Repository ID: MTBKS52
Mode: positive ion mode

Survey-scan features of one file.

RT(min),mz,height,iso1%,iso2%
16.56,676.651,4.4e1,-,-
16.56,563.523,3.0e1,-,-
16.56,522.501,2.9e1,-,-
16.56,407.334,1.8e1,-,-
16.56,440.351,1.7e1,-,-
16.56,422.364,1.3e1,-,-
16.56,764.532,1.2e1,-,-
16.57,603.538,4.8e1,-,-
16.57,146.985,4.5e1,-,-
16.57,702.671,3.8e1,-,-
16.57,551.527,3.0e1,-,-
16.57,184.987,2.1e1,-,-
16.57,689.671,1.9e1,-,-
16.57,424.369,1.4e1,-,-
16.57,576.540,5.3e1,-,-
16.57,647.612,4.6e1,-,-
16.57,688.648,4.4e1,-,-
16.57,631.584,4.1e1,-,-
16.57,680.685,3.7e1,-,-
16.57,614.573,2.6e1,-,-
16.57,675.655,2.0e1,-,-
16.58,552.555,5.5e1,-,-
16.58,581.566,4.7e1,-,-
16.58,637.623,4.5e1,-,-
16.58,621.593,3.5e1,-,-
16.58,523.492,2.4e1,-,-
16.58,336.313,1.5e1,-,-
16.59,588.532,4.3e1,-,-
16.59,574.519,4.1e1,-,-
16.59,487.336,2.0e1,-,-
16.59,136.019,1.4e1,-,-
16.60,562.514,4.5e1,-,-
16.60,445.310,2.9e1,-,-
16.60,617.460,2.4e1,-,-
16.60,661.488,2.1e1,-,-
16.60,339.354,1.6e1,-,-
16.60,410.356,1.2e1,-,-
16.61,706.680,3.6e1,-,-
16.61,623.624,3.0e1,-,-
16.61,380.336,2.6e1,-,-
16.61,217.099,2.4e1,-,-
16.61,663.657,2.3e1,-,-
16.61,542.439,2.1e1,-,-
16.61,729.654,1.7e1,-,-
16.62,554.556,4.6e1,-,-
16.62,520.473,3.0e1,-,-
16.62,586.531,2.6e1,-,-
16.62,512.414,1.9e1,-,-
16.62,590.546,5.0e1,-,-
16.62,560.507,3.3e1,-,-
16.62,549.511,3.2e1,-,-
16.62,112.087,3.2e1,-,-
16.62,715.614,2.4e1,-,-
16.62,570.596,2.3e1,-,-
16.63,658.601,4.9e1,-,-
16.63,616.562,4.4e1,-,-
16.63,385.287,3.9e1,-,-
16.63,489.337,2.9e1,-,-
16.63,335.284,1.1e1,-,-
16.63,517.350,9.1e0,-,-
16.64,607.583,4.5e1,-,-
16.64,567.558,3.8e1,-,-
16.64,399.305,2.7e1,-,-
16.64,487.352,2.6e1,-,-
16.64,665.675,2.3e1,-,-
16.65,609.600,4.5e1,-,-
16.65,540.540,4.1e1,-,-
16.65,603.547,3.9e1,-,-
16.65,482.402,1.9e1,-,-
16.65,671.594,1.5e1,-,-
16.65,709.673,1.4e1,-,-
16.66,558.483,2.8e1,-,-
16.67,550.528,5.4e1,-,-
16.67,630.587,5.2e1,-,-
16.67,522.492,4.1e1,-,-
16.67,102.129,2.8e1,-,-
16.68,538.523,4.7e1,-,-
16.68,688.672,3.3e1,-,-
16.68,598.504,2.0e1,-,-
16.68,685.630,2.0e1,-,-
16.68,533.477,1.8e1,-,-
16.68,506.459,1.6e1,-,-
16.68,662.645,5.2e1,-,-
16.68,647.601,3.9e1,-,-
16.68,496.478,3.1e1,-,-
16.68,561.504,2.7e1,-,-
16.68,443.331,2.4e1,-,-
16.68,663.661,2.3e1,-,-
16.68,102.091,1.9e1,-,-
16.69,445.316,3.6e1,-,-
16.69,534.492,2.7e1,-,-
16.69,547.488,2.6e1,-,-
16.69,494.449,1.9e1,-,-
16.70,660.633,4.8e1,-,-
16.70,600.519,3.8e1,-,-
16.70,584.591,3.0e1,-,-
16.70,663.447,2.2e1,-,-
16.70,492.438,1.8e1,-,-
16.71,604.577,5.0e1,-,-
16.71,805.549,4.5e1,-,-
